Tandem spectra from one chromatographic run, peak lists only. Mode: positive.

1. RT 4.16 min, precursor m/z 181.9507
mz,intensity
97.969,999
100.933,301
113.963,295
141.952,146
118.943,143
105.037,125
141.981,123
109.002,122
108.961,118
92.961,109

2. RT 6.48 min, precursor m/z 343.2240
mz,intensity
343.224,999
341.217,130
105.031,115
140.034,115
271.191,111
340.068,110
201.148,108
341.188,108
313.103,103
340.035,103

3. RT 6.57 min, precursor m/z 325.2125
mz,intensity
325.213,999
323.192,201
153.127,168
157.103,162
285.283,158
138.093,144
170.990,140
212.879,140
152.999,138
93.068,132

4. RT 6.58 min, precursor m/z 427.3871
mz,intensity
324.325,999
325.326,375
425.364,150
176.985,81
326.334,53
173.994,49
170.998,46
187.041,44
111.081,44
282.054,42

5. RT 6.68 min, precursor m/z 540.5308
mz,intensity
256.258,999
283.258,516
311.295,503
312.301,333
284.295,290
257.265,249
187.058,218
188.062,147
538.585,142
284.261,132

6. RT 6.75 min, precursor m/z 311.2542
mz,intensity
281.894,999
309.187,871
182.089,848
167.090,836
309.236,836
290.899,790
121.027,755
184.128,755
91.060,744
116.112,744

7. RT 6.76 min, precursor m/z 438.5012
mz,intensity
438.503,999
140.069,167
214.250,130
207.173,121
270.309,89
327.228,86
181.157,79
242.280,78
404.313,74
281.157,71

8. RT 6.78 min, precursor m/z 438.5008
mz,intensity
438.503,999
140.067,182
174.990,93
242.285,86
270.313,84
174.061,79
383.260,68
189.003,63
140.039,61
184.109,61

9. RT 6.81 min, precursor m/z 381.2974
mz,intensity
214.258,999
212.235,819
381.299,702
109.104,531
155.052,395
215.256,390
114.090,370
184.989,361
213.245,361
301.186,346

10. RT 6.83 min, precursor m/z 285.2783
mz,intensity
201.056,999
149.129,939
107.083,726
143.049,690
145.101,659
135.118,602
115.055,588
133.101,584
109.099,577
203.138,574

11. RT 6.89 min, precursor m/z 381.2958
mz,intensity
214.255,999
339.238,726
109.102,579
96.086,442
103.981,437
152.994,431
325.172,426
193.062,399
339.316,399
275.246,382

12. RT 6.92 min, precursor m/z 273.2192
mz,intensity
273.219,999
131.086,343
107.087,335
130.075,231
128.060,219
187.115,211
231.178,209
203.147,203
228.142,203
201.163,201

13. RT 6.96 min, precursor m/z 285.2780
mz,intensity
185.126,999
213.166,922
201.054,769
243.213,681
157.098,653
161.132,633
143.086,583
187.151,566
143.048,549
107.085,538

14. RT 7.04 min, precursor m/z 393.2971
mz,intensity
149.022,999
150.025,269
393.295,137
174.989,109
167.032,79
189.008,78
156.982,73
313.167,69
151.027,68
172.895,61

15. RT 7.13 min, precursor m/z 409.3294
mz,intensity
409.327,999
242.279,848
214.258,702
301.140,512
170.998,453
407.319,419
139.104,331
177.166,317
132.055,312
277.259,307

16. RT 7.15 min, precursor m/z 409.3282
mz,intensity
301.138,999
214.248,919
407.328,706
170.990,699
250.179,693
242.282,666
391.351,639
221.167,619
343.224,619
409.326,613

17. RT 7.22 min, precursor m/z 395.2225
mz,intensity
189.004,999
174.991,995
173.010,896
158.993,747
170.999,726
167.036,594
313.168,534
185.011,472
181.049,412
160.990,401

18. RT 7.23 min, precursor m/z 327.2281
mz,intensity
327.229,999
285.281,190
163.154,184
148.084,168
284.302,155
116.970,153
247.022,149
102.098,146
184.239,146
121.097,138

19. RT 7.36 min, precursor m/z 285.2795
mz,intensity
228.897,999
230.870,623
194.871,579
212.877,539
261.904,529
192.873,500
117.959,445
135.047,445
233.904,421
208.892,416

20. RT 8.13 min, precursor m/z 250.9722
mz,intensity
115.960,999
133.966,310
113.960,165
114.960,157
154.901,108
206.107,104
99.987,99
170.963,99
97.991,95
231.969,95

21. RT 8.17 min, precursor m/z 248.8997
mz,intensity
115.959,999
113.962,214
203.937,153
133.972,149
156.884,144
192.907,121
97.995,118
63.930,103
168.917,101
124.088,97

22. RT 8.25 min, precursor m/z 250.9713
mz,intensity
115.960,999
97.991,149
158.929,129
113.964,122
190.930,101
226.971,101
66.995,97
140.998,97
117.964,96
151.934,96

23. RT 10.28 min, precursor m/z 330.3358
mz,intensity
330.334,999
273.241,158
106.084,137
273.849,137
291.889,129
303.114,126
262.164,118
270.069,118
149.095,116
207.169,114

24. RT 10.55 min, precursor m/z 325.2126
mz,intensity
325.213,999
163.146,122
181.117,100
323.283,95
93.068,92
140.003,90
277.920,84
167.111,82
181.198,80
191.045,79

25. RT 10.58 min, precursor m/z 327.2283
mz,intensity
327.231,999
325.210,519
285.274,196
186.216,185
169.157,125
155.133,121
105.070,118
129.075,110
131.001,110
201.181,108

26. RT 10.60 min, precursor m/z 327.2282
mz,intensity
327.228,999
325.215,212
235.894,64
103.081,59
108.082,54
174.932,53
256.324,53
273.027,53
119.045,51
121.096,51

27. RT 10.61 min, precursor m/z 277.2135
mz,intensity
149.022,999
121.029,138
150.026,121

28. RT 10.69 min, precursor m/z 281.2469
mz,intensity
149.023,999
191.188,176
134.098,160
135.114,149
121.098,145
213.120,139
150.027,138
203.101,107
240.258,106
198.079,102

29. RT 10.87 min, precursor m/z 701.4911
mz,intensity
327.226,999
373.232,895
374.236,193
328.228,172
375.240,82
371.253,75
375.322,73
351.249,68
374.301,53
329.236,52

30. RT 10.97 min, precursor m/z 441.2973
mz,intensity
441.295,999
438.497,214
439.509,192
426.369,189
315.163,141
189.021,134
112.122,126
247.244,121
202.035,119
395.402,119

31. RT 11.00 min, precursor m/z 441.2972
mz,intensity
441.296,999
438.504,622
439.498,305
327.232,242
315.157,214
171.005,203
345.090,198
115.054,189
371.173,163
393.259,163

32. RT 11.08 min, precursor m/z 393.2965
mz,intensity
149.022,999
150.027,142
174.988,141
167.035,84
158.991,79
173.012,60
189.004,54
391.291,45
313.163,44
170.994,42

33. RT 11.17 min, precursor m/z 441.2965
mz,intensity
441.295,999
315.154,159
438.496,142
184.880,136
243.076,120
190.156,111
159.037,104
186.884,99
327.217,99
439.377,91

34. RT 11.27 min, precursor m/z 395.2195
mz,intensity
174.989,999
189.005,673
173.008,669
116.972,641
331.178,530
184.985,501
157.017,493
170.995,429
351.178,427
145.014,420

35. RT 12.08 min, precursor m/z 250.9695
mz,intensity
115.961,999
133.968,322
134.976,205
203.937,140
113.962,138
97.992,130
211.898,122
140.107,104
152.945,104
167.915,102

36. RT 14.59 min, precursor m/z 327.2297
mz,intensity
327.229,999
325.214,345
121.102,249
173.003,148
212.254,137
301.004,128
266.178,126
186.990,123
117.065,121
184.091,119

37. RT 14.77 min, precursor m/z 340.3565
mz,intensity
340.358,999
301.139,163
338.344,130
123.116,95
270.277,92
166.067,91
224.779,90
105.075,83
287.078,83
116.106,82

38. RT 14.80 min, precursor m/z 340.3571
mz,intensity
340.356,999
102.090,123
100.078,83
190.168,81
261.181,75
74.955,74
135.115,74
125.067,71
111.115,69
130.146,69

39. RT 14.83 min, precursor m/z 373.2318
mz,intensity
327.222,999
330.249,296
371.218,245
328.234,195
285.020,169
283.158,167
287.192,167
112.082,165
221.128,157
320.249,155

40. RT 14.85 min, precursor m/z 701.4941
mz,intensity
373.232,999
327.227,702
328.232,184
374.238,172
371.172,73
351.252,69
374.293,48
371.218,47
245.880,45
327.180,41

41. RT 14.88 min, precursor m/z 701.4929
mz,intensity
373.234,999
327.226,554
328.229,219
374.233,175
699.399,91
229.093,83
329.951,76
125.113,74
184.080,74
375.240,69

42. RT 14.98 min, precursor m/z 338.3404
mz,intensity
338.339,999
135.115,132
296.294,114
219.084,104
251.084,97
147.114,94
189.176,94
111.075,92
184.890,90
243.123,90

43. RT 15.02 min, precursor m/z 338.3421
mz,intensity
338.342,999
135.118,232
158.151,170
121.073,150
297.205,139
318.221,139
186.194,137
123.120,135
238.131,135
141.097,130

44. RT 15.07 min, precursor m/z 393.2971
mz,intensity
149.023,999
150.024,322
393.301,149
185.008,122
167.039,102
174.986,98
109.104,97
170.988,94
146.994,89
70.082,84

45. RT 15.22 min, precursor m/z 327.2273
mz,intensity
327.231,999
325.223,231
281.194,172
228.892,156
165.118,125
234.887,119
154.938,117
106.980,114
325.341,112
108.089,111

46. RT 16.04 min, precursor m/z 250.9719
mz,intensity
115.961,999
133.970,252
168.919,227
152.945,190
153.900,182
116.957,170
197.928,127
114.965,124
225.862,120
192.929,119

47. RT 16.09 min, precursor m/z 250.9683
mz,intensity
115.959,999
133.969,405
180.908,150
107.925,107
97.989,105
141.964,99
96.938,95
185.926,92
140.158,91
149.995,91

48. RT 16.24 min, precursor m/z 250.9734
mz,intensity
115.960,999
133.970,209
185.047,199
168.922,158
99.988,143
170.955,138
143.047,135
113.963,116
119.998,114
116.966,112

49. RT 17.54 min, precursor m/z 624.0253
mz,intensity
622.031,999
540.009,111
558.018,65
291.943,57
413.972,56
477.989,56
393.975,50
455.986,48
476.003,44
349.958,41

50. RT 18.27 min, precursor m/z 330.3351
mz,intensity
330.334,999
312.320,188
106.084,173
314.086,150
328.252,131
253.065,114
205.830,113
150.000,109
227.118,106
147.112,98

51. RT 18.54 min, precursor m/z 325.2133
mz,intensity
325.213,999
323.202,94
96.092,84
73.912,82
285.284,80
218.064,79
133.103,78
109.100,74
169.106,73
207.104,73

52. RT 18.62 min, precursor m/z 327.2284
mz,intensity
327.228,999
325.213,120
285.277,48
137.132,38
164.816,37
111.083,35
150.009,35
154.849,35
131.101,34
233.900,34

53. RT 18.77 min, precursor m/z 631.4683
mz,intensity
327.228,999
328.235,294
325.212,170
329.238,134
301.140,106
629.503,106
343.229,105
345.224,102
261.039,80
374.204,80

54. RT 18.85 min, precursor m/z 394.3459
mz,intensity
394.346,999
134.096,167
323.254,95
353.197,73
280.115,71
116.063,49
174.131,49
95.085,48
137.132,47
188.993,47

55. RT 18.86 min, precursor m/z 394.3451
mz,intensity
394.345,999
134.098,193
322.252,99
135.104,89
355.232,66
176.989,62
118.080,62
179.012,62
272.123,62
376.321,59

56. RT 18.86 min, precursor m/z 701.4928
mz,intensity
373.229,999
327.226,620
374.233,211
328.230,180
371.253,114
321.117,50
351.249,48
328.298,44
404.313,43
374.279,43

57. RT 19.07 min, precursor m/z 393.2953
mz,intensity
149.022,999
213.040,108
203.030,102
150.023,102
134.094,95
199.026,87
155.001,76
167.032,71
158.995,70
173.011,69

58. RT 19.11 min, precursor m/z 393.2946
mz,intensity
149.022,999
173.009,373
184.983,293
174.987,275
170.994,239
331.172,226
189.009,211
150.026,194
134.098,171
185.011,169

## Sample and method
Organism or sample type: Homo sapiens
Instrument: maXis
Study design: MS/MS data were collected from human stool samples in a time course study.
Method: maXis instrument, MS/MS
Material: stool
Data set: Human Stool Study from Human Stool
